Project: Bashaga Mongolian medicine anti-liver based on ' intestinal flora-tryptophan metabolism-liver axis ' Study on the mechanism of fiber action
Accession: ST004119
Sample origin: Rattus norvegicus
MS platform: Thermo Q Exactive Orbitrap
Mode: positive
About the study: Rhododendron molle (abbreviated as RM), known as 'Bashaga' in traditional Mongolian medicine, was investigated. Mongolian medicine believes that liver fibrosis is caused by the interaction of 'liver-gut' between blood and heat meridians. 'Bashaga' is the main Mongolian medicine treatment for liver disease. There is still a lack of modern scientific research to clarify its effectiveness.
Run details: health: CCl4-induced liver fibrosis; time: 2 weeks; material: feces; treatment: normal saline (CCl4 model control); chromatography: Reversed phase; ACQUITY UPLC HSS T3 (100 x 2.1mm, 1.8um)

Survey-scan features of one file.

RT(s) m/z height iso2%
11 130.967 3.8e6 -
56 146.165 5.1e6 -
58 143.997 5.9e6 -
58 141.051 2.5e6 -
60 128.020 3.6e8 15
60 110.009 2.0e8 1
60 218.984 1.3e8 28
60 242.000 6.9e7 29
60 151.036 6.7e7 15
60 129.020 4.6e7 3
60 200.973 3.4e7 -
60 100.025 3.0e7 20
60 105.004 2.9e7 15
60 146.030 2.7e7 14
60 216.951 2.5e7 14
60 125.987 2.2e7 1
60 234.961 1.5e7 12
60 223.989 1.2e7 27
60 202.971 9.0e6 7
60 201.974 8.6e6 -
60 232.923 8.0e6 13
60 152.036 7.9e6 -
60 286.959 7.3e6 -
60 132.998 6.0e6 11
60 118.035 6.0e6 15
60 198.940 5.4e6 -
60 400.939 5.1e6 -
60 102.971 4.8e6 -
60 169.046 4.3e6 12
60 265.016 4.1e6 24
60 101.026 4.1e6 -
60 255.939 4.0e6 18
60 257.977 3.7e6 -
60 239.967 3.5e6 -
60 401.940 3.3e6 -
60 268.948 3.3e6 -
60 147.031 3.3e6 -
60 190.989 3.2e6 -
60 182.962 3.2e6 28
60 288.956 3.1e6 -
60 156.014 3.1e6 6
60 147.025 3.0e6 -
60 123.014 2.9e6 -
60 287.960 2.9e6 -
60 250.934 2.8e6 15
60 402.937 2.8e6 -
60 222.979 2.7e6 -
60 261.006 2.5e6 -
60 273.950 2.5e6 14
64 147.113 1.6e7 -
64 130.087 1.1e7 -
64 168.077 2.1e6 -
67 189.160 5.4e7 -
69 175.119 9.3e6 -
69 188.176 7.2e6 -
69 156.077 2.3e6 -
73 205.155 1.0e7 -
73 164.128 7.6e6 -
73 269.161 3.9e6 -
73 219.027 3.7e6 -
73 273.145 3.0e6 -
73 147.077 2.4e6 -
73 291.155 2.2e6 -
73 262.050 2.1e6 -
75 148.061 4.3e7 -
75 130.050 1.6e7 -
75 203.053 9.1e6 -
75 319.161 7.7e6 -
75 120.066 7.5e6 -
75 381.080 5.0e6 -
75 270.967 3.5e6 -
75 239.139 3.3e6 -
75 289.151 2.9e6 -
75 249.127 2.6e6 -
75 102.056 2.5e6 -
75 169.097 2.3e6 -
75 152.071 2.3e6 -
77 159.077 2.1e7 -
77 176.103 1.8e7 19
77 137.071 1.6e7 -
77 204.087 9.8e6 -
77 280.996 7.1e6 7
77 174.969 4.4e6 -
77 164.092 4.0e6 -
77 206.103 3.3e6 -
77 451.031 3.0e6 -
77 288.228 2.6e6 -
77 258.110 2.4e6 -
77 328.187 2.2e6 -
77 294.003 2.1e6 -
77 132.113 2.1e6 -
79 162.113 4.0e7 -
79 246.182 1.6e7 -
79 112.051 1.2e7 -
79 160.097 1.0e7 -
79 148.097 8.4e6 -
79 176.128 6.1e6 -
79 122.072 4.9e6 -
79 202.071 4.5e6 -
79 144.048 3.6e6 -
81 265.112 9.1e6 -
81 250.985 6.4e6 -
81 202.192 3.5e6 -
81 117.103 3.3e6 -
81 265.001 2.3e6 -
83 132.102 2.6e8 -
83 116.071 2.6e7 -
83 360.150 5.9e6 -
83 175.072 4.6e6 -
83 192.980 4.6e6 -
83 443.049 3.9e6 -
83 186.076 3.9e6 -
83 325.113 3.8e6 -
83 365.106 3.6e6 -
83 226.127 2.5e6 -
83 222.097 2.4e6 -
83 145.050 2.3e6 -
83 266.124 2.2e6 -
83 274.092 2.2e6 -
86 146.118 1.6e7 -
86 138.055 1.2e7 -
88 148.133 3.7e8 -
88 141.066 3.4e7 -
88 144.102 2.8e7 -
88 149.137 2.7e7 -
88 212.103 1.3e7 1
88 118.087 6.5e6 -
88 176.092 5.4e6 -
88 255.134 4.9e6 -
88 302.244 4.8e6 -
88 245.113 4.7e6 -
88 276.119 2.9e6 -
88 202.082 2.5e6 -
88 246.109 2.2e6 -
88 227.114 2.2e6 -
88 190.108 2.1e6 -
90 160.133 2.0e7 -
90 189.124 4.6e6 -
90 123.056 3.8e6 -
90 184.072 2.9e6 -
92 128.951 2.8e6 -
109 141.959 7.3e7 3
109 159.969 3.5e7 7
109 139.964 4.8e6 10
109 131.975 3.9e6 -
109 128.951 2.9e6 -
109 200.973 2.6e6 -
109 118.943 2.6e6 -
109 264.873 2.4e6 -
109 130.967 2.2e6 -
111 212.103 3.8e6 -
111 158.962 2.6e6 24
115 118.087 1.3e7 -
119 160.133 3.5e7 -
122 136.062 9.4e7 -
122 141.066 1.4e7 -
122 152.057 8.2e6 -
122 186.088 5.5e6 -
122 123.056 4.7e6 -
122 130.087 3.1e6 -
122 189.124 2.9e6 -
122 231.171 2.9e6 -
124 245.150 4.2e6 -
126 113.035 1.3e7 -
126 238.155 3.0e6 -
126 212.960 2.5e6 -
130 155.082 1.4e7 -
130 150.059 1.3e7 -
130 137.071 4.3e6 -
132 124.040 8.2e7 -
132 139.050 1.4e7 1
132 274.104 2.6e6 -
137 145.134 3.3e6 -
141 303.155 3.4e6 -
141 226.119 3.2e6 -
143 137.046 1.1e8 -
143 160.133 7.4e7 -
143 166.073 2.0e7 -
143 170.081 1.0e7 -
143 230.187 8.0e6 -
143 255.134 5.9e6 -
143 192.160 5.6e6 -
143 247.165 4.8e6 -
143 152.071 3.8e6 -
143 250.155 3.6e6 -
143 156.066 3.0e6 -
143 188.092 2.9e6 -
143 187.108 2.6e6 -
143 217.119 2.4e6 -
143 247.129 2.3e6 -
143 144.102 2.2e6 -
143 146.118 2.2e6 -
143 126.092 2.1e6 -
145 204.135 3.2e7 -
145 153.041 3.1e7 -
145 259.129 6.0e6 -
145 245.186 4.0e6 -
145 227.139 2.3e6 -
145 283.129 2.2e6 -
145 245.150 2.2e6 -
147 182.082 2.1e7 -
147 267.134 1.3e7 -
147 136.076 8.9e6 -
147 174.124 8.0e6 -
147 276.108 4.4e6 -
147 136.062 3.9e6 -
147 252.109 3.7e6 -
147 152.057 3.4e6 -
147 268.104 3.3e6 -
147 230.114 3.1e6 -
147 123.044 2.8e6 -
147 274.104 2.3e6 -
147 172.108 2.3e6 -
147 138.055 2.2e6 -
149 132.102 9.6e7 -
149 184.061 1.1e7 -
149 196.097 9.3e6 -
149 240.135 4.7e6 -
149 261.145 3.5e6 -
149 144.066 3.4e6 -
149 151.062 2.8e6 -
151 150.092 1.1e7 -
151 166.050 3.5e6 -
151 215.139 3.1e6 -
151 259.202 2.8e6 -
151 180.102 2.5e6 -
151 513.308 2.5e6 -
154 174.149 9.9e6 -
154 217.155 4.3e6 -
154 127.051 3.7e6 -
154 254.139 2.8e6 -
154 297.145 2.2e6 -
156 167.057 7.7e6 -
158 158.082 9.5e6 25
158 226.108 3.8e6 -
160 120.081 5.6e7 -
160 166.087 5.2e7 -
160 113.964 2.2e7 -
160 228.051 7.4e6 -
160 233.150 4.9e6 -
160 223.145 2.8e6 -
160 260.161 2.2e6 -
160 311.161 2.2e6 -
162 267.171 1.6e7 -
162 220.118 1.1e7 -
162 182.986 6.0e6 -
162 128.144 4.3e6 -
162 154.050 2.9e6 -
162 203.139 2.5e6 -
162 237.124 2.4e6 -
164 229.155 9.5e6 -
164 255.134 6.3e6 -
164 271.166 4.0e6 -
164 206.045 2.4e6 -
166 162.055 1.2e7 -
166 231.171 8.4e6 -
166 208.061 7.7e6 -
166 295.166 3.9e6 -
168 305.171 2.7e6 -
168 205.098 2.1e6 -
171 188.071 5.3e6 -
173 310.148 7.6e6 -
173 197.129 5.6e6 -
173 325.176 2.9e6 -
173 234.124 2.8e6 -
173 220.155 2.6e6 -
173 263.139 2.5e6 -
173 256.191 2.1e6 -
177 144.081 2.4e7 -
177 330.120 5.2e6 -
179 190.050 2.0e7 -
179 245.186 8.3e6 -
179 278.197 3.1e6 -
181 208.061 1.0e8 -
181 162.055 8.2e7 -
181 122.097 2.8e7 -
181 258.207 1.6e7 -
181 172.520 6.2e6 -
181 303.007 4.6e6 -
181 235.112 3.1e6 -
181 230.043 3.1e6 -
181 134.060 2.5e6 -
181 387.156 2.4e6 -
183 231.113 4.4e6 -
183 461.229 2.7e6 -
185 130.159 3.0e8 -
185 131.163 2.6e7 -
185 154.991 2.6e7 -
185 110.021 1.4e7 -
185 113.964 1.3e7 -
185 269.175 1.1e7 -
185 439.187 5.0e6 -
185 279.171 3.9e6 -
190 235.169 7.4e6 -
190 179.071 5.3e6 -
190 223.170 4.5e6 -
190 306.191 3.7e6 -
192 135.117 1.1e7 -
192 227.128 8.0e6 -
192 195.138 6.2e6 -
192 163.112 5.3e6 -
192 191.107 5.0e6 -
192 209.118 4.5e6 -
192 213.149 4.0e6 -
192 365.233 3.9e6 -
192 121.102 3.6e6 -
192 566.428 3.3e6 -
192 340.085 3.0e6 -
192 118.066 2.9e6 -
192 326.105 2.9e6 -
192 588.410 2.7e6 -
192 267.121 2.4e6 -
192 336.238 2.2e6 -
194 192.066 2.9e7 -
196 146.060 2.3e7 -
196 396.802 1.6e7 -
196 679.512 1.1e7 -
196 792.596 9.7e6 14
196 814.578 8.4e6 -
196 340.260 8.2e6 -
196 701.494 7.6e6 -
196 468.308 4.8e6 -
196 198.128 4.3e6 -
196 193.123 4.0e6 -
196 174.055 2.5e6 -
196 133.102 2.1e6 -
198 453.344 1.3e7 -
198 509.886 4.2e6 -
198 211.133 3.3e6 -
200 249.149 2.7e6 -
200 203.143 2.5e6 -
200 159.117 2.1e6 -
202 164.071 3.6e7 -
202 364.233 5.0e6 -
202 593.334 4.8e6 -
202 651.303 4.5e6 -
202 191.082 3.2e6 -
202 267.159 2.6e6 -
202 218.212 2.2e6 -
205 595.350 7.6e7 8
205 452.312 4.5e6 -
207 180.102 3.5e6 -
207 281.118 2.9e6 -
209 179.071 6.4e6 -
209 305.186 5.7e6 -
209 177.055 5.3e6 -
209 309.206 3.8e6 -
209 197.081 3.1e6 -
209 445.234 3.0e6 -
209 291.196 2.5e6 -
209 134.060 2.3e6 -
209 389.160 2.2e6 -
209 195.066 2.1e6 -
211 172.206 6.0e6 -
211 233.154 4.2e6 -
213 373.129 5.9e7 3
213 408.166 3.3e7 -
213 355.118 1.4e7 -
213 413.121 9.2e6 -
213 391.139 8.1e6 -
213 137.060 6.2e6 -
213 243.088 4.3e6 -
213 219.066 4.2e6 -
213 422.275 3.8e6 -
213 345.134 3.5e6 -
213 237.185 2.8e6 -
213 369.226 2.7e6 -
213 311.222 2.5e6 13
213 327.159 2.4e6 -
213 435.166 2.4e6 -
213 445.058 2.3e6 -
213 417.155 2.2e6 -
215 381.311 3.8e7 -
215 401.338 1.1e7 -
215 393.275 6.7e6 -
215 244.227 6.0e6 -
215 417.333 5.1e6 -
215 421.150 4.8e6 -
215 443.132 4.0e6 -
215 293.211 3.6e6 -
215 441.202 3.1e6 -
215 451.160 3.0e6 -
215 422.229 2.8e6 -
215 313.107 2.8e6 -
215 299.092 2.7e6 -
215 669.252 2.7e6 -
215 299.128 2.6e6 -
215 413.302 2.2e6 -
215 321.181 2.2e6 -
217 377.280 6.0e6 -
219 345.170 3.4e6 -
221 148.076 1.6e7 -
221 222.113 6.6e6 -
221 163.076 3.5e6 -
226 395.291 2.6e7 -
226 167.071 5.9e6 -
226 399.322 5.7e6 -
226 193.086 3.1e6 -
226 252.123 3.0e6 -
226 211.097 2.2e6 -
